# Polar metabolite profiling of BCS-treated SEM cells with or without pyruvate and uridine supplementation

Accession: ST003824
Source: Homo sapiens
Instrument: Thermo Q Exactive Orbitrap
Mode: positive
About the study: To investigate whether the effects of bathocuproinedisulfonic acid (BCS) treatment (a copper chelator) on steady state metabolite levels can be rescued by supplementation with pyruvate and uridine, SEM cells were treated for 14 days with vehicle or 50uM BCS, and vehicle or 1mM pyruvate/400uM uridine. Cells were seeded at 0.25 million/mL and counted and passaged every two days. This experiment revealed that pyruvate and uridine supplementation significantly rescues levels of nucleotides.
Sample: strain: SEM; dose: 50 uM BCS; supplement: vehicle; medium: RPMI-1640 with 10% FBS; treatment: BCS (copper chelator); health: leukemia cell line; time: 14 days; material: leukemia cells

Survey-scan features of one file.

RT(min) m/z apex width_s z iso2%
3.26 631.023 6.5e4 15 - -
3.26 383.215 6.1e4 121 - -
3.26 135.080 5.8e4 44 - -
3.26 944.808 5.3e4 13 - -
3.26 215.138 5.2e4 39 - -
3.26 932.826 4.5e4 16 - -
3.29 250.093 1.5e5 15 - -
3.29 721.500 9.7e4 107 - -
3.29 472.913 9.1e4 22 - -
3.29 594.039 8.7e4 19 - -
3.29 97.076 8.3e4 14 - -
3.29 325.101 7.1e4 30 - -
3.29 245.148 4.8e4 24 - -
3.29 218.110 4.7e4 63 - -
3.31 484.898 2.5e5 30 - -
3.31 243.111 1.5e5 13 - -
3.31 263.095 1.1e5 17 - -
3.31 926.817 8.7e4 22 - -
3.31 232.081 5.7e4 22 - -
3.31 159.076 4.8e4 20 - -
3.34 240.086 3.9e5 19 1 -
3.34 483.906 2.5e5 31 - -
3.34 125.096 9.0e4 41 - -
3.34 119.089 8.2e4 81 - -
3.34 148.096 7.3e4 22 - -
3.34 290.122 6.8e4 19 - -
3.34 144.065 5.3e4 106 - -
3.34 174.148 5.1e4 24 - -
3.34 294.205 5.0e4 74 - -
3.36 599.054 2.8e5 25 1 -
3.36 532.013 2.0e5 27 - -
3.36 239.175 1.5e5 16 - -
3.36 187.071 7.6e4 18 - -
3.39 126.055 7.0e4 28 - -
3.39 162.076 6.1e4 16 - -
3.39 164.066 5.0e4 27 - -
3.39 193.001 4.9e4 45 - -
3.39 485.902 4.7e4 13 - -
3.39 256.226 4.3e4 37 - -
3.41 136.021 1.4e5 136 - -
3.41 253.127 1.4e5 39 - -
3.41 199.107 1.1e5 24 - -
3.41 450.917 8.8e4 10 - -
3.41 270.154 8.0e4 41 - -
3.41 272.060 7.9e4 7 - -
3.41 502.242 6.6e4 82 - -
3.41 336.325 6.3e4 140 - -
3.41 448.230 5.7e4 93 - -
3.41 663.019 5.1e4 16 - -
3.41 283.189 4.8e4 108 - -
3.44 468.901 6.0e5 27 - -
3.44 894.843 2.4e5 21 1 46
3.44 147.076 1.6e5 18 - -
3.44 97.652 9.6e4 10 - -
3.44 329.096 7.9e4 18 - -
3.44 125.107 7.5e4 15 - -
3.44 73.064 5.9e4 98 - -
3.44 400.253 5.8e4 62 - -
3.44 528.909 4.6e4 19 - -
3.44 207.159 4.6e4 65 - -
3.44 285.205 4.5e4 88 - -
3.44 555.923 4.2e4 28 - -
3.46 905.887 2.6e5 25 1 -
3.46 136.061 2.0e5 21 - -
3.46 137.071 1.2e5 13 - -
3.46 139.086 1.0e5 15 - -
3.46 289.108 9.5e4 12 - -
3.46 139.050 8.9e4 30 - -
3.46 127.043 8.8e4 15 - -
3.46 116.070 8.5e4 57 - -
3.46 287.170 5.9e4 12 - -
3.46 73.028 5.7e4 12 - -
3.46 158.190 5.3e4 13 - -
3.46 294.115 4.6e4 9 - -
3.49 347.143 3.1e5 16 - -
3.49 662.017 1.4e5 25 - -
3.49 327.046 1.3e5 18 - -
3.49 900.852 1.1e5 18 1 -
3.49 461.357 1.1e5 91 - -
3.49 187.107 6.5e4 25 - -
3.49 139.111 5.5e4 24 - -
3.49 533.441 5.3e4 81 - -
3.49 130.122 5.1e4 6 - -
3.49 529.013 5.0e4 13 - -
3.49 175.122 4.5e4 7 - -
3.51 270.315 3.5e5 40 - -
3.51 216.134 2.7e5 18 - -
3.51 157.072 9.5e4 10 - -
3.51 877.908 8.3e4 28 1 -
3.51 343.003 8.1e4 25 - -
3.51 548.009 7.5e4 30 - -
3.51 100.039 7.0e4 12 - -
3.51 281.139 6.8e4 68 - -
3.51 344.205 6.4e4 103 - -
3.51 306.080 6.1e4 12 - -
3.51 524.956 5.9e4 22 - -
3.51 270.115 5.4e4 62 - -
3.51 253.179 5.3e4 44 - -
3.51 549.952 5.2e4 12 - -
3.51 744.584 5.1e4 12 - -
3.51 461.204 4.5e4 40 - -
3.54 290.086 3.9e5 15 - -
3.54 167.081 3.7e5 24 - -
3.54 209.101 1.3e5 53 - -
3.54 450.919 1.2e5 16 - -
3.54 647.454 1.2e5 165 - -
3.54 97.652 1.1e5 7 - -
3.54 169.060 1.0e5 16 - -
3.54 164.143 7.6e4 85 - -
3.54 138.055 7.5e4 69 - -
3.54 241.059 7.4e4 52 - -
3.54 271.044 7.2e4 25 - -
3.54 214.071 6.9e4 22 - -
3.54 87.044 6.7e4 16 - -
3.54 73.028 6.3e4 9 - -
3.54 230.247 5.6e4 47 - -
3.54 80.049 5.5e4 91 - -
3.54 253.154 5.4e4 107 - -
3.54 207.017 5.1e4 44 - -
3.54 557.990 4.3e4 12 - -
3.56 907.884 1.1e5 25 1 -
3.56 194.084 1.0e5 53 - -
3.56 97.101 6.5e4 19 - -
3.56 470.897 6.5e4 19 - -
3.56 189.123 5.7e4 22 - -
3.56 141.091 4.8e4 104 - -
3.56 611.178 4.7e4 34 - -
3.56 730.015 4.5e4 12 - -
3.58 523.954 2.4e5 30 - -
3.58 393.063 1.6e5 16 - -
3.58 201.086 1.2e5 16 - -
3.58 422.975 9.0e4 46 - -
3.58 454.923 7.8e4 27 - -
3.58 297.133 7.1e4 83 - -
3.58 85.028 6.5e4 22 - -
3.58 84.044 5.7e4 31 - -
3.58 151.111 5.6e4 82 - -
3.58 609.912 5.4e4 9 - -
3.58 311.184 4.7e4 85 - -
3.58 123.091 4.4e4 68 - -
3.58 279.057 4.4e4 12 - -
3.58 506.254 4.4e4 47 - -
3.58 115.075 4.2e4 47 - -
3.58 121.039 4.2e4 13 - -
3.58 212.954 4.1e4 12 - -
3.61 128.070 2.4e5 18 - -
3.61 315.087 1.8e5 13 - -
3.61 427.102 1.2e5 7 - -
3.61 469.905 1.1e5 24 - -
3.61 134.060 9.8e4 12 - -
3.61 118.122 7.6e4 85 - -
3.61 294.053 6.5e4 55 - -
3.61 186.076 6.3e4 65 - -
3.61 438.376 5.8e4 80 - -
3.61 368.423 5.6e4 145 - -
3.61 790.551 5.3e4 7 - -
3.61 175.144 5.1e4 25 - -
3.61 157.060 5.1e4 13 - -
3.61 238.089 4.5e4 9 - -
3.63 152.070 5.1e5 13 1 -
3.63 453.930 2.3e5 22 - -
3.63 302.049 2.2e5 15 - -
3.63 444.378 1.3e5 102 - -
3.63 271.318 8.2e4 31 - -
3.63 450.965 6.3e4 24 - -
3.63 250.999 6.1e4 123 - -
3.63 111.044 5.8e4 19 - -
3.63 365.205 5.7e4 32 - -
3.63 718.531 5.4e4 15 - -
3.63 457.301 5.3e4 79 - -
3.63 446.035 5.2e4 18 - -
3.63 230.174 4.7e4 35 - -
3.63 84.508 4.1e4 25 - -
3.66 846.895 5.0e5 16 1 33
3.66 127.086 2.4e5 24 - -
3.66 381.018 2.4e5 25 1 -
3.66 111.055 1.9e5 19 - -
3.66 145.097 1.2e5 13 - -
3.66 269.046 1.1e5 9 - -
3.66 377.143 8.4e4 18 - -
3.66 242.283 8.2e4 31 - -
3.66 95.060 7.4e4 16 - -
3.66 279.092 5.4e4 94 - -
3.66 722.503 5.0e4 48 - -
3.68 131.034 1.4e5 12 - -
3.68 385.047 1.0e5 24 - -
3.68 182.065 1.0e5 10 - -
3.68 386.237 6.8e4 24 - -
3.68 533.993 5.8e4 9 - -
3.68 748.608 4.1e4 24 - -
3.71 113.071 5.4e5 16 - -
3.71 146.117 1.4e5 19 - -
3.71 235.007 1.0e5 10 - -
3.71 272.112 9.0e4 24 - -
3.71 164.055 6.0e4 13 - -
3.71 684.194 5.4e4 60 - -
3.71 459.991 5.0e4 45 - -
3.71 297.241 5.0e4 129 - -
3.71 106.049 4.3e4 9 - -
3.71 206.066 4.1e4 13 - -
